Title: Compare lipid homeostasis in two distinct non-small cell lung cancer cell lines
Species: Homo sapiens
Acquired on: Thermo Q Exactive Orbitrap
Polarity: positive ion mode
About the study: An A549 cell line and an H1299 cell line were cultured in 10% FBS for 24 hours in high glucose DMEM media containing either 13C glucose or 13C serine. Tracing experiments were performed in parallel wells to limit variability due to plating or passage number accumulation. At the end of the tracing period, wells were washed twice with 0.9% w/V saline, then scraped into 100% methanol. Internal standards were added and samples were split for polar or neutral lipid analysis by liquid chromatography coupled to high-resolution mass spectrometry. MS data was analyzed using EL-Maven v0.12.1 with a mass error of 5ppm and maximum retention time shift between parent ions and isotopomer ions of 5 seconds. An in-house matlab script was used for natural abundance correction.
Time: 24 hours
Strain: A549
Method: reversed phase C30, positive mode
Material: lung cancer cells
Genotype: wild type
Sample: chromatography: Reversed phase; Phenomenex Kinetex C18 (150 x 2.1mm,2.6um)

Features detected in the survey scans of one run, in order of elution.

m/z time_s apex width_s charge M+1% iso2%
765.670 1142 3.6e5 9 - - -
877.690 1142 3.0e5 9 - - -
1429.276 1142 2.8e5 5 1 83 -
852.677 1142 2.2e5 13 - - -
940.634 1142 1.9e5 9 - - -
420.347 1142 1.8e5 13 - - -
879.696 1142 1.8e5 10 - - -
876.684 1143 2.6e5 33 - - -
850.671 1143 2.3e5 8 - - -
853.681 1143 2.1e5 20 - - -
733.580 1144 3.0e5 10 - - -
767.676 1144 2.6e5 14 1 53 78
754.739 1144 2.3e5 62 - - -
633.613 1144 2.2e5 10 - - -
801.648 1144 3.6e5 3 - - -
893.672 1144 3.3e5 21 - - -
719.614 1144 3.2e5 7 - - -
895.682 1144 2.9e5 7 - - -
897.689 1144 2.8e5 10 1 62 -
890.662 1144 2.6e5 11 - - -
705.661 1144 2.3e5 40 - - -
892.669 1144 2.0e5 7 - - -
848.663 1145 2.9e5 9 - - -
1259.036 1145 2.6e5 11 2 96 -
799.739 1145 2.0e5 30 - - -
799.594 1146 1.1e6 7 1 42 61
1258.535 1146 4.4e5 7 1 57 -
768.586 1146 3.9e5 12 - - -
442.337 1146 1.8e5 18 - - -
504.309 1146 1.8e5 5 - - -
529.303 1147 2.8e5 4 - - -
695.644 1148 2.1e5 15 - - -
629.552 1148 2.0e5 5 - - -
822.637 1149 4.4e5 13 - - -
566.551 1149 3.6e5 3 - - -
725.397 1149 3.4e5 5 - - -
782.609 1149 3.1e5 3 - - -
526.293 1149 3.0e5 5 - - -
548.540 1149 2.9e5 4 - - -
734.572 1149 2.5e5 6 - - -
1005.858 1150 4.9e5 11 1 78 -
588.555 1150 3.2e5 54 - - -
725.688 1150 2.7e5 28 - - -
724.729 1150 1.9e5 12 - - -
1368.385 1150 5.4e5 5 1 83 86
671.608 1150 3.5e5 120 1 60 -
1398.414 1150 2.9e5 3 - - -
609.593 1150 2.0e5 18 - - -
769.587 1150 2.0e5 10 - - -
287.215 1150 2.0e5 32 - - -
632.608 1151 3.6e5 32 - - -
522.355 1152 5.6e5 9 1 38 -
432.274 1152 2.4e5 46 - - -
1021.831 1152 2.0e5 5 - - -
710.713 1153 9.9e5 288 - - -
813.704 1153 3.9e5 13 - - -
836.615 1153 3.3e5 15 - - -
438.227 1153 1.9e5 10 - - -
666.687 1154 1.2e6 7 1 53 -
587.551 1154 7.8e5 50 - - -
760.642 1154 6.9e5 4 - - -
720.554 1155 1.1e6 6 1 33 -
733.598 1155 2.9e5 6 - - -
582.582 1155 2.2e5 7 - - -
735.605 1155 2.0e5 7 - - -
694.717 1155 1.9e5 9 - - -
1362.233 1155 1.9e5 11 - - -
698.652 1156 8.7e5 26 1 47 -
825.670 1156 7.4e5 13 1 79 -
483.318 1156 3.4e5 8 - - -
1536.184 1156 3.0e5 7 - - -
986.658 1156 2.7e5 9 - - -
1565.260 1156 2.6e5 6 1 98 -
804.591 1156 2.6e5 4 - - -
826.572 1156 2.4e5 21 1 64 -
784.675 1156 1.2e6 9 - - -
480.308 1156 7.7e5 8 - - -
831.689 1156 5.3e5 14 1 72 -
645.629 1156 4.4e5 10 - - -
1576.225 1156 4.0e5 7 1 87 85
823.706 1156 3.5e5 12 - - -
672.526 1156 2.6e5 32 - - -
734.605 1156 2.4e5 23 - - -
1561.251 1156 2.4e5 5 - - -
1557.238 1156 2.2e5 8 1 149 -
614.484 1156 2.0e5 52 - - -
358.310 1156 1.9e5 8 - - -
815.681 1157 1.2e6 9 1 49 -
781.586 1157 1.1e6 7 1 52 -
608.560 1157 6.8e5 7 1 36 40
1579.232 1157 6.1e5 7 1 117 109
780.586 1157 5.5e5 9 - - -
1537.189 1157 5.5e5 7 1 74 57
982.645 1157 4.2e5 10 - - -
1547.221 1157 4.0e5 4 - - -
1508.183 1157 2.4e5 5 - - -
1555.230 1157 2.3e5 4 - - -
835.627 1157 2.2e5 7 - - -
1597.295 1157 2.0e5 7 - - -
763.628 1158 1.0e6 6 1 37 -
697.645 1158 9.8e5 116 - - -
827.677 1158 8.8e5 14 1 64 -
1495.142 1158 4.2e5 6 1 65 -
1492.130 1158 3.7e5 4 1 89 -
821.700 1158 2.9e5 8 - - -
1535.186 1158 2.9e5 6 - - -
1553.228 1158 2.8e5 7 - - -
1550.222 1158 2.6e5 6 - - -
768.552 1159 7.9e5 9 1 44 -
784.585 1159 6.3e5 7 1 37 -
985.655 1159 4.2e5 10 - - -
589.565 1159 3.2e5 28 - - -
1545.214 1159 2.8e5 8 1 86 -
1498.151 1159 2.7e5 3 - - -
987.662 1160 1.9e5 11 - - -
829.682 1161 6.7e5 14 1 53 -
817.686 1161 4.8e5 9 1 78 -
719.570 1161 4.7e5 9 - - -
822.603 1161 4.5e5 9 1 63 44
829.582 1161 3.9e5 9 - - -
833.652 1161 2.9e5 13 - - -
860.272 1161 2.4e5 5 - - -
810.598 1162 1.0e6 20 - - -
716.559 1162 8.9e5 9 1 50 -
757.581 1162 6.8e5 6 - - -
755.702 1162 1.1e6 7 1 54 19
800.760 1162 8.7e5 7 1 61 -
840.647 1162 8.0e5 18 1 64 57
1044.955 1162 2.8e5 28 - - -
881.659 1162 2.1e5 21 - - -
879.653 1163 1.0e6 197 - - -
843.656 1163 7.9e5 14 1 54 74
1021.831 1163 2.1e5 27 - - -
710.656 1163 1.8e5 12 - - -
766.574 1164 3.8e5 6 - - -
735.734 1164 3.8e5 8 1 48 -
684.640 1166 1.2e6 15 - - -
692.703 1166 3.7e5 9 - - -
726.684 1166 3.4e5 10 - - -
577.448 1166 2.0e5 11 - - -
519.405 1166 1.9e5 27 - - -
837.685 1167 3.0e5 10 - - -
776.611 1167 2.2e5 10 - - -
724.672 1167 1.9e5 7 - - -
734.570 1167 1.9e5 9 - - -
849.675 1167 1.8e5 12 - - -
787.663 1167 9.2e5 10 - - -
791.564 1167 5.1e5 26 1 59 88
897.655 1167 3.1e5 31 - - -
789.664 1167 2.9e5 6 - - -
762.526 1167 2.2e5 19 - - -
1442.402 1168 2.9e5 3 1 113 -
847.668 1168 2.7e5 15 - - -
812.542 1168 2.3e5 31 - - -
1471.432 1168 2.1e5 3 1 130 -
853.688 1168 1.8e5 13 - - -
1444.403 1169 6.6e5 5 1 79 45
727.713 1169 4.8e5 87 - - -
772.274 1169 2.3e5 5 - - -
763.631 1169 1.9e5 15 - - -
650.572 1169 1.8e5 4 - - -
822.637 1170 4.0e5 13 1 63 -
788.672 1170 3.3e5 6 - - -
773.729 1170 2.0e5 33 - - -
779.624 1171 2.4e5 27 - - -
1364.252 1171 2.0e5 13 - - -
467.262 1171 1.8e5 15 - - -
866.662 1172 2.9e5 20 - - -
870.676 1172 2.1e5 21 - - -
757.584 1173 9.0e5 8 1 48 -
759.592 1174 5.2e5 6 - - -
624.640 1174 3.4e5 5 - - -
804.590 1174 3.5e5 6 - - -
696.648 1174 1.8e5 7 - - -
726.711 1175 1.1e6 84 - - -
761.654 1176 7.1e5 10 - - -
655.614 1176 6.9e5 7 1 54 -
635.646 1176 4.4e5 5 - - -
795.709 1176 2.6e5 39 - - -
1009.967 1176 2.2e5 44 - - -
829.680 1177 7.6e5 11 1 55 -
811.703 1177 3.7e5 33 - - -
1384.219 1177 2.3e5 13 1 107 -
478.388 1177 2.2e5 27 - - -
833.661 1177 2.0e5 11 - - -
823.660 1177 1.9e5 5 - - -
871.681 1178 3.4e5 13 - - -
851.622 1179 2.1e5 31 - - -
798.601 1180 1.0e6 7 1 56 33
554.551 1180 6.0e5 7 1 51 -
998.923 1180 5.5e5 7 - - -
807.648 1180 3.0e5 15 - - -
523.418 1180 2.0e5 7 - - -
1283.130 1180 2.0e5 7 - - -
628.533 1180 1.9e5 3 - - -
805.640 1181 4.3e5 15 - - -
575.320 1181 3.1e5 21 - - -
743.620 1182 4.8e5 9 - - -
806.606 1182 3.3e5 10 - - -
707.569 1182 3.2e5 7 - - -
722.527 1182 2.0e5 36 - - -
752.556 1183 9.8e5 8 1 43 -
802.631 1183 8.0e5 16 1 34 25
741.612 1183 5.0e5 8 1 60 -
739.604 1183 3.9e5 9 - - -
715.598 1183 3.1e5 9 1 67 -
1282.127 1183 3.1e5 8 - - -
828.648 1183 2.6e5 14 - - -
825.684 1183 2.4e5 11 - - -
809.618 1183 1.9e5 6 - - -
704.560 1183 1.8e5 5 - - -
804.669 1184 6.9e5 9 - - -
740.607 1184 3.2e5 6 - - -
745.626 1184 2.6e5 9 - - -
738.602 1184 2.2e5 9 - - -
934.290 1184 2.2e5 4 - - -
774.539 1184 1.9e5 9 - - -
1517.420 1185 3.7e5 4 1 143 -
773.654 1185 3.6e5 11 - - -
744.624 1185 2.4e5 7 - - -
1516.419 1185 2.4e5 3 - - -
1546.452 1185 1.9e5 4 - - -
729.670 1186 9.2e5 38 - - -
749.747 1186 6.8e5 6 1 49 -
643.601 1186 3.5e5 9 1 50 -
612.556 1186 2.3e5 5 - - -
316.284 1186 1.8e5 4 - - -
640.585 1186 4.7e5 15 - - -
615.566 1186 4.1e5 6 - - -
806.644 1186 2.9e5 20 - - -
342.299 1186 2.6e5 6 - - -
513.304 1186 2.5e5 34 - - -
638.573 1186 2.1e5 5 - - -
859.683 1186 2.0e5 33 - - -
623.594 1186 1.9e5 5 - - -
719.622 1187 5.3e5 21 - - -
802.573 1187 2.8e5 5 1 44 -
484.269 1187 2.5e5 8 - - -
450.285 1187 2.3e5 33 - - -
628.549 1187 2.3e5 6 - - -
904.693 1187 2.2e5 50 - - -
450.358 1187 1.8e5 21 - - -
756.636 1187 1.8e5 11 - - -
692.728 1188 1.8e5 4 - - -
737.603 1189 2.8e5 15 - - -
846.652 1189 2.4e5 22 - - -
721.625 1189 2.1e5 5 - - -
526.317 1189 1.9e5 33 - - -
822.638 1190 5.9e5 8 1 47 -
800.658 1190 5.6e5 9 1 53 -
782.651 1190 3.7e5 5 - - -
711.639 1190 2.4e5 12 - - -
987.887 1190 2.3e5 10 - - -
808.687 1190 2.0e5 8 - - -
732.550 1190 1.8e5 10 - - -
848.653 1191 3.4e5 12 1 67 -
739.703 1191 2.4e5 31 - - -
240.251 1191 2.2e5 59 - - -
679.575 1191 1.9e5 22 - - -
830.683 1192 3.5e5 8 - - -
788.672 1192 3.1e5 9 - - -
420.347 1192 2.7e5 15 - - -
787.747 1192 1.9e5 10 - - -
801.684 1194 5.6e5 10 1 43 -
846.292 1194 4.1e5 4 1 76 75
789.721 1194 2.4e5 38 - - -
829.679 1195 7.6e5 9 - - -
548.503 1195 2.2e5 5 - - -
798.692 1195 1.9e5 8 - - -
1312.192 1195 1.8e5 7 - - -
751.631 1196 6.9e5 11 - - -
579.583 1196 3.2e5 7 - - -
828.735 1197 1.2e6 9 - - -
777.647 1197 1.1e6 13 1 41 41
851.638 1197 6.6e5 9 1 78 -
708.733 1197 6.6e5 9 1 55 -
748.620 1197 6.3e5 15 - - -
756.699 1197 5.1e5 10 1 50 -
843.694 1197 4.9e5 7 - - -
722.749 1197 4.6e5 9 1 43 -
706.717 1197 3.6e5 7 - - -
673.588 1197 2.9e5 14 - - -
765.679 1197 2.4e5 12 - - -
781.726 1197 2.0e5 16 - - -
1338.251 1198 8.4e5 5 1 112 60
645.628 1198 5.2e5 11 1 57 -
779.715 1198 4.5e5 7 - - -
403.368 1198 4.5e5 6 - - -
839.680 1198 4.1e5 9 - - -
558.421 1198 2.1e5 25 - - -
386.341 1198 1.2e6 9 1 35 -
691.612 1198 7.4e5 7 1 46 -
753.637 1198 3.5e5 5 - - -
841.686 1198 3.0e5 9 - - -
801.620 1198 2.4e5 9 - - -
750.623 1198 2.1e5 6 - - -
755.641 1198 2.0e5 7 - - -
776.643 1199 4.4e5 14 - - -
833.750 1199 3.9e5 13 - - -
853.643 1199 3.4e5 10 - - -
953.862 1199 3.1e5 8 1 86 -
779.617 1199 3.1e5 12 - - -
785.674 1199 2.4e5 10 - - -
798.781 1199 2.4e5 11 1 72 -
480.308 1199 2.3e5 8 - - -
824.650 1200 6.6e5 9 1 51 -
746.326 1200 4.7e5 4 - - -
775.604 1200 4.4e5 11 - - -
753.429 1200 4.4e5 3 - - -
1021.831 1200 3.2e5 9 - - -
850.631 1200 3.1e5 7 - - -
646.613 1200 3.0e5 6 - - -
680.704 1200 2.5e5 8 - - -
741.579 1200 2.3e5 38 - - -
1590.437 1200 2.1e5 4 1 153 -
780.657 1200 1.8e5 12 - - -
752.634 1201 3.5e5 11 - - -
628.604 1201 2.5e5 5 - - -
782.604 1202 7.0e5 7 1 44 -
777.611 1202 4.5e5 9 1 72 -
785.615 1202 3.3e5 7 - - -
776.608 1203 2.9e5 13 - - -
855.705 1203 1.9e5 11 - - -
774.601 1204 9.2e5 9 - - -
811.703 1204 3.6e5 13 - - -
872.692 1204 2.3e5 21 - - -
744.590 1204 2.2e5 10 - - -
803.722 1204 9.4e5 12 - - -
839.702 1204 8.2e5 9 1 48 -
783.735 1204 7.9e5 5 1 67 -
805.729 1204 7.4e5 9 1 45 75
847.681 1204 7.2e5 9 1 55 57
828.792 1204 6.6e5 9 1 63 -
845.672 1204 6.2e5 13 1 80 -
843.665 1204 4.2e5 17 - - -
828.689 1204 4.1e5 14 - - -
833.703 1204 4.0e5 15 1 53 -
800.617 1204 3.8e5 13 - - -
794.643 1204 3.1e5 20 - - -
873.695 1204 2.4e5 20 - - -
402.336 1204 2.2e5 33 - - -
856.710 1204 2.1e5 12 - - -
1009.308 1204 2.0e5 4 - - -
894.686 1204 2.0e5 6 - - -
675.677 1204 2.0e5 11 - - -
822.669 1205 5.5e5 13 - - -
811.748 1205 4.1e5 9 - - -
763.764 1205 2.8e5 5 - - -
844.669 1206 5.5e5 9 - - -
740.701 1206 5.5e5 18 1 47 -
1008.964 1206 3.0e5 33 - - -
897.653 1206 2.7e5 14 - - -
812.707 1206 2.5e5 18 - - -
1008.310 1206 1.8e5 3 - - -
819.657 1207 1.2e6 12 1 71 92
842.663 1207 8.8e5 15 - - -
831.697 1207 5.9e5 15 1 55 -
823.672 1207 5.5e5 12 1 32 48
790.631 1207 5.5e5 9 - - -
961.831 1207 4.3e5 7 1 59 -
809.742 1207 4.3e5 7 - - -
825.622 1207 4.2e5 7 1 72 50
826.681 1207 3.5e5 14 - - -
795.649 1207 3.0e5 13 1 59 -
850.668 1207 2.8e5 9 - - -
869.682 1207 2.5e5 21 - - -
853.700 1207 2.1e5 10 - - -
804.726 1208 4.7e5 8 - - -
824.617 1208 4.3e5 6 - - -
830.694 1208 3.7e5 13 - - -
835.708 1208 2.3e5 19 - - -
827.687 1209 3.8e5 15 - - -
895.691 1209 2.3e5 11 1 81 -
754.739 1209 2.0e5 15 - - -
945.895 1209 7.6e5 9 1 63 -
695.644 1209 4.7e5 18 - - -
868.679 1209 2.5e5 18 - - -
764.599 1209 2.2e5 7 - - -
807.688 1209 1.9e5 11 - - -
1665.456 1212 3.1e5 4 1 116 -
871.688 1212 2.7e5 21 - - -
989.862 1213 1.2e6 8 1 75 27
1025.939 1213 5.5e5 6 - - -
1024.938 1213 3.9e5 9 - - -
1309.173 1213 2.5e5 10 - - -
881.660 1213 2.5e5 20 - - -
696.648 1213 2.4e5 19 - - -
577.447 1213 2.1e5 13 - - -
1161.908 1214 5.3e5 7 1 77 -
949.870 1214 3.4e5 8 1 78 -
356.228 1214 2.0e5 9 - - -
899.707 1214 1.9e5 11 - - -
1040.970 1215 6.7e5 9 1 83 -
920.312 1215 5.4e5 4 1 82 79
1077.964 1215 2.8e5 4 - - -
904.693 1215 2.5e5 41 - - -
646.633 1215 1.9e5 14 - - -
772.693 1215 1.8e5 23 - - -
818.705 1215 1.1e6 12 - - -
663.675 1215 5.4e5 7 1 37 -
